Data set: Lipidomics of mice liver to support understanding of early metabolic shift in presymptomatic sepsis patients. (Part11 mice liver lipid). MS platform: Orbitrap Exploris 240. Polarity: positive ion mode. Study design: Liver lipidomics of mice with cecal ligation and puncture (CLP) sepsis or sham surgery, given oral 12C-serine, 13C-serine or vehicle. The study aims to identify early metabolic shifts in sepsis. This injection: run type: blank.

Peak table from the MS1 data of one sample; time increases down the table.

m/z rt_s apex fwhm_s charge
640.588 468 5.5e4 15 1
820.605 469 5.2e4 45 -
741.543 470 4.8e4 24 -
747.833 471 5.0e4 8 -
786.910 474 5.8e4 10 -
738.044 478 5.4e4 5 -
721.206 480 4.8e4 14 -
818.592 480 4.6e4 7 -
789.079 481 5.6e4 22 -
762.561 482 6.8e4 10 -
798.263 482 5.7e4 8 -
980.333 482 4.7e4 7 1
952.301 482 9.0e4 9 1
731.534 482 4.8e4 16 -
716.519 483 8.1e4 9 -
730.534 483 6.1e4 9 -
749.835 483 5.9e4 5 -
709.517 483 5.9e4 7 -
837.291 483 5.2e4 12 -
688.520 483 4.6e4 128 -
1127.167 483 4.6e4 24 3
749.548 484 7.7e4 9 -
778.915 484 7.2e4 9 3
749.691 484 6.2e4 9 -
695.021 484 6.0e4 8 -
529.332 484 5.5e4 16 -
628.464 484 5.0e4 14 -
587.868 484 7.3e4 9 -
850.135 484 6.6e4 23 -
754.889 484 6.1e4 10 -
362.866 484 5.5e4 337 -
905.553 485 7.3e4 10 1
817.610 485 6.7e4 8 -
803.589 485 6.6e4 9 -
366.866 485 6.1e4 30 -
914.346 485 5.5e4 11 -
636.479 485 5.2e4 30 -
551.345 485 5.2e4 9 -
617.384 485 4.8e4 11 -
204.909 485 4.7e4 109 -
704.515 486 9.0e4 34 -
662.496 486 8.2e4 11 -
782.081 486 7.0e4 16 -
748.542 486 7.0e4 29 -
721.533 486 5.8e4 9 -
840.125 486 5.3e4 13 -
549.416 486 5.1e4 17 -
447.282 486 5.1e4 12 -
837.565 486 1.6e5 9 -
743.544 486 8.6e4 8 -
820.602 486 7.4e4 6 -
513.322 486 7.1e4 18 -
720.536 486 6.6e4 28 -
728.821 486 6.5e4 8 -
735.536 486 5.8e4 18 -
464.131 486 5.5e4 9 -
735.397 486 5.1e4 4 -
469.296 486 5.0e4 22 -
739.887 486 4.9e4 5 -
464.873 486 4.9e4 113 -
466.374 486 4.8e4 20 -
791.570 487 8.7e4 5 1
788.576 487 8.4e4 5 -
849.884 487 7.0e4 19 -
759.898 487 6.9e4 14 -
786.575 487 6.5e4 14 -
873.562 487 5.7e4 8 -
396.284 487 5.6e4 9 -
695.522 487 5.5e4 22 -
595.372 487 5.5e4 9 -
520.486 487 5.2e4 9 -
741.543 487 5.1e4 10 -
645.400 487 4.6e4 9 -
203.081 488 7.9e4 18 -
864.393 488 7.0e4 10 -
643.484 488 6.5e4 15 -
300.916 488 6.3e4 24 -
843.582 488 6.3e4 11 -
661.494 488 6.2e4 8 -
754.707 488 6.1e4 9 -
218.211 488 4.8e4 24 -
813.594 488 1.3e5 5 -
772.066 488 8.5e4 6 -
837.612 488 7.4e4 6 -
681.845 488 6.3e4 16 -
875.652 488 5.6e4 9 -
797.929 488 5.3e4 8 -
838.568 489 8.1e4 9 -
806.091 489 7.1e4 6 -
789.577 489 5.8e4 4 -
836.958 489 5.0e4 34 -
683.917 489 4.6e4 6 -
203.086 489 8.0e4 20 -
755.222 489 6.2e4 12 -
730.536 489 5.5e4 8 -
760.223 490 7.6e4 7 -
643.151 490 6.3e4 14 -
810.602 491 6.8e4 9 -
687.507 491 5.9e4 9 -
680.481 493 5.0e4 7 -
864.641 495 6.6e4 20 -
662.832 499 4.8e4 13 -
798.592 502 4.7e4 27 -
737.256 507 4.7e4 6 -
879.156 510 5.5e4 33 -
749.548 513 4.6e4 29 -
789.577 515 4.6e4 78 -
745.261 521 7.0e4 14 -
745.547 522 5.3e4 32 -
711.566 525 1.3e5 10 1
893.665 529 4.9e4 22 -
760.551 536 4.6e4 11 -
744.260 545 1.0e5 8 -
908.177 547 4.7e4 27 -
767.562 549 4.7e4 33 -
729.948 549 4.7e4 10 -
511.355 550 5.2e4 7 -
532.473 551 1.4e5 8 1
759.900 551 5.2e4 5 -
519.460 552 1.5e5 7 1
721.207 555 5.2e4 5 -
294.878 560 7.1e4 448 -
835.220 560 5.4e4 13 1
834.218 561 5.3e4 13 -
922.686 561 5.1e4 40 -
869.146 562 4.5e4 60 -
803.591 565 4.6e4 8 -
818.279 567 9.9e4 9 1
690.264 569 1.5e5 9 -
579.362 570 4.6e4 23 -
691.267 571 4.6e4 10 -
788.232 572 9.7e4 10 -
789.234 574 8.8e4 9 1
803.590 576 4.9e4 12 -
836.958 577 4.7e4 23 3
745.547 579 5.7e4 11 -
741.553 580 5.1e4 21 -
721.207 589 5.2e4 28 -
836.957 590 4.6e4 14 -
701.192 595 6.0e4 20 -
745.547 598 5.4e4 23 -
834.219 600 1.2e5 21 1
753.564 606 6.5e4 29 -
682.179 608 5.7e4 20 -
631.393 608 5.2e4 71 -
695.020 609 5.1e4 16 -
790.588 609 4.5e4 13 -
836.958 610 4.9e4 5 -
835.617 611 4.7e4 7 -
731.535 612 5.3e4 24 -
801.586 613 5.4e4 8 -
837.218 613 4.7e4 22 -
751.559 614 6.9e4 34 -
764.973 615 4.9e4 9 -
765.174 615 4.6e4 13 -
585.444 619 5.5e4 12 -
721.206 619 5.1e4 34 -
1007.725 619 5.1e4 56 -
806.591 619 5.0e4 7 -
720.536 621 6.7e4 12 -
669.622 621 4.8e4 15 -
836.958 623 4.7e4 8 -
668.619 623 8.0e4 22 -
701.192 623 4.9e4 24 -
762.560 623 4.8e4 11 -
551.345 625 5.6e4 22 -
832.607 625 4.7e4 5 -
653.408 625 4.6e4 18 -
798.923 626 4.6e4 10 -
750.558 627 1.1e5 64 -
710.519 628 1.2e5 53 -
707.496 628 5.6e4 30 -
1026.319 628 4.6e4 8 -
764.574 629 1.4e5 71 1
695.019 629 5.3e4 5 -
777.578 629 4.7e4 4 -
817.609 629 4.7e4 40 -
701.408 629 1.6e5 65 1
706.495 629 6.5e4 9 -
966.218 629 5.2e4 19 -
776.576 631 5.3e4 9 -
608.385 631 4.7e4 47 -
682.485 632 8.3e4 36 -
601.374 632 5.9e4 8 -
740.221 633 6.1e4 37 -
665.461 633 1.1e5 53 -
733.546 634 4.6e4 37 -
557.348 634 5.9e4 5 -
745.261 634 4.5e4 18 -
720.873 635 8.4e4 5 -
537.535 635 7.6e4 42 -
610.625 635 4.9e4 41 -
875.652 637 4.5e4 10 -
739.887 638 6.1e4 10 -
681.845 639 5.5e4 28 -
818.594 640 5.0e4 5 -
724.041 640 6.7e4 9 -
772.566 642 4.8e4 4 -
791.587 644 5.8e4 3 -
776.380 644 4.9e4 7 -
779.248 645 5.8e4 13 -
817.609 646 4.6e4 68 -
749.548 647 5.3e4 9 -
301.142 647 4.8e4 76 -
639.397 647 4.7e4 13 -
965.967 648 4.9e4 16 -
272.944 648 4.5e4 22 -
718.530 649 5.0e4 15 -
803.589 650 4.9e4 26 -
762.560 650 4.8e4 10 -
801.586 650 4.7e4 7 -
832.607 651 4.7e4 11 -
334.915 654 7.8e4 567 -
604.790 658 4.7e4 39 -
671.243 659 4.7e4 124 -
817.941 659 4.7e4 5 -
301.148 660 4.7e4 13 -
408.851 661 7.5e4 341 -
789.576 661 5.2e4 12 -
897.666 661 4.6e4 32 -
749.548 661 5.4e4 16 -
766.563 665 5.2e4 5 -
836.623 665 4.7e4 7 1
731.535 665 5.6e4 25 -
778.582 667 5.5e4 21 -
817.275 667 4.7e4 8 -
662.832 667 4.7e4 16 3
774.564 667 6.3e4 7 -
609.881 671 5.5e4 63 -
762.559 673 5.6e4 13 -
875.653 685 5.7e4 5 -
749.548 687 4.9e4 25 -
772.567 687 5.3e4 3 -
760.552 709 6.2e4 9 -
760.226 712 6.8e4 7 -
811.606 718 5.1e4 15 -
701.193 722 5.2e4 26 -
760.225 733 5.0e4 17 -
786.576 739 5.0e4 13 -
797.928 746 4.9e4 3 -
801.587 747 6.0e4 9 -
803.590 748 5.3e4 7 -
892.298 750 5.9e4 11 1
835.223 752 5.0e4 27 -
604.455 757 4.6e4 11 -
779.247 758 4.5e4 30 -
920.557 759 5.1e4 6 -
424.837 759 4.9e4 24 -
718.295 763 1.7e5 11 -
719.297 765 5.9e4 13 -
702.320 765 5.1e4 12 -
776.573 772 4.9e4 18 -
753.562 773 4.6e4 11 -
579.362 775 5.8e4 15 -
631.895 780 4.5e4 5 -
521.829 781 5.5e4 7 -
340.863 782 9.1e4 276 -
978.761 782 5.1e4 5 -
565.855 783 6.1e4 6 -
529.332 783 4.9e4 9 -
477.301 783 6.0e4 25 -
1038.520 783 5.5e4 5 -
543.842 784 7.3e4 7 -
551.345 784 6.1e4 4 -
499.314 785 1.2e5 6 -
521.327 785 1.2e5 8 -
952.579 785 8.7e4 7 -
846.432 786 9.8e4 6 -
768.940 787 1.4e5 3 -
768.277 787 1.2e5 4 -
801.419 787 1.1e5 4 -
717.520 787 9.4e4 4 -
768.813 787 1.6e5 5 -
377.326 787 1.0e5 7 -
769.065 788 2.0e5 5 -
1067.541 788 1.9e5 7 -
756.557 788 1.2e5 5 -
335.279 788 1.1e5 7 -
646.475 788 8.8e4 9 -
572.437 789 1.8e5 10 -
857.840 789 1.6e5 9 -
681.846 789 1.4e5 5 -
694.521 789 1.4e5 7 -
908.239 789 1.3e5 7 -
602.449 789 1.1e5 11 -
687.506 789 2.1e5 5 -
833.108 789 2.0e5 5 -
748.050 789 2.0e5 7 -
746.046 789 2.0e5 5 -
750.803 789 1.8e5 5 -
795.583 789 1.7e5 5 -
870.059 789 1.7e5 3 -
784.407 789 1.6e5 5 -
735.110 789 1.5e5 5 -
396.332 789 1.5e5 9 -
770.139 789 1.4e5 4 -
776.322 789 1.2e5 3 -
726.532 790 2.0e5 6 -
1007.727 790 1.9e5 5 -
763.314 790 1.8e5 3 -
718.039 790 1.7e5 8 -
732.968 790 1.5e5 5 -
791.911 790 1.4e5 5 -
600.468 791 1.8e5 9 -
662.833 791 1.8e5 6 -
616.463 791 1.8e5 13 -
610.184 791 1.7e5 10 -
643.151 791 1.4e5 6 -
424.363 791 2.0e5 14 -
840.618 791 1.9e5 6 -
869.250 791 1.9e5 5 -
394.353 791 1.7e5 8 -
660.490 791 1.6e5 10 -
727.874 793 2.0e5 4 -
228.105 793 1.9e5 603 -
711.526 793 2.1e5 5 -
875.984 793 2.1e5 8 -
658.510 793 1.9e5 10 -
697.656 794 2.0e5 5 -
753.563 802 2.0e5 10 -
1068.044 803 1.9e5 5 -
833.787 803 1.7e5 3 2
734.265 803 1.5e5 5 -
1271.440 804 2.0e5 5 -
996.942 804 2.0e5 6 -
939.500 804 2.0e5 5 -
809.707 804 1.9e5 4 -
802.595 804 1.7e5 5 -
1270.687 804 1.7e5 7 2
786.084 804 1.6e5 5 -
844.129 804 1.5e5 5 2
1032.567 804 2.1e5 7 -
1285.449 804 2.0e5 5 2
811.043 804 1.7e5 3 -
725.688 804 1.6e5 4 -
833.620 805 2.1e5 10 3
1300.461 805 2.0e5 5 -
872.986 805 2.0e5 6 -
1299.709 805 1.7e5 5 2
734.122 805 1.6e5 5 -
872.818 806 2.0e5 5 -
750.707 806 1.9e5 8 -
1054.981 806 1.9e5 4 -
767.433 806 1.7e5 5 -
1055.784 806 1.7e5 5 -
882.826 806 1.7e5 3 -
1043.375 806 1.6e5 4 -
1044.176 806 1.5e5 7 -
873.151 806 1.3e5 5 -
1021.160 806 1.2e5 4 -
350.254 806 1.1e5 32 -
1184.378 806 1.0e5 3 -
742.413 806 2.0e5 5 -
1314.219 806 2.0e5 5 2
767.289 806 2.0e5 5 -
758.998 806 1.9e5 7 -
759.142 806 1.9e5 5 -
892.334 806 1.7e5 5 -
572.437 806 1.7e5 457 -
1067.192 806 1.7e5 4 -
1314.471 806 1.6e5 5 2
1066.590 806 1.5e5 5 -
1329.482 806 1.3e5 5 -
1328.731 806 1.1e5 5 2
464.373 806 1.1e5 12 -
702.215 806 8.3e4 6 -
767.004 807 1.7e5 5 -
784.017 807 1.6e5 5 -
203.081 807 1.3e5 16 -
413.266 807 1.0e5 7 -
992.812 807 1.0e5 27 -
775.868 807 1.0e5 4 -
1343.491 808 2.0e5 5 2
1089.806 808 1.9e5 3 -
1343.740 808 1.7e5 5 -
792.451 808 1.7e5 5 -
1372.764 808 1.6e5 5 -
1079.203 808 1.4e5 3 -
1373.017 808 1.4e5 3 -
1358.505 808 1.2e5 5 -
694.520 808 8.4e4 4 -
808.600 808 2.1e5 7 -
792.306 808 1.9e5 5 -
570.435 808 1.9e5 13 -
1067.393 808 1.9e5 5 -
1124.832 808 1.9e5 6 -
1358.254 808 1.7e5 3 -
911.344 808 1.7e5 4 2
921.186 808 1.6e5 5 3
1101.415 808 1.6e5 5 -
1102.218 808 1.6e5 5 -
1387.022 808 1.2e5 3 -
565.354 808 1.2e5 15 -
858.638 808 1.2e5 7 -
1387.272 808 9.4e4 3 -
536.166 808 8.2e4 41 -
950.208 809 2.1e5 5 -
1125.032 809 2.1e5 5 -
1113.224 809 2.0e5 4 -
921.353 809 1.9e5 5 -
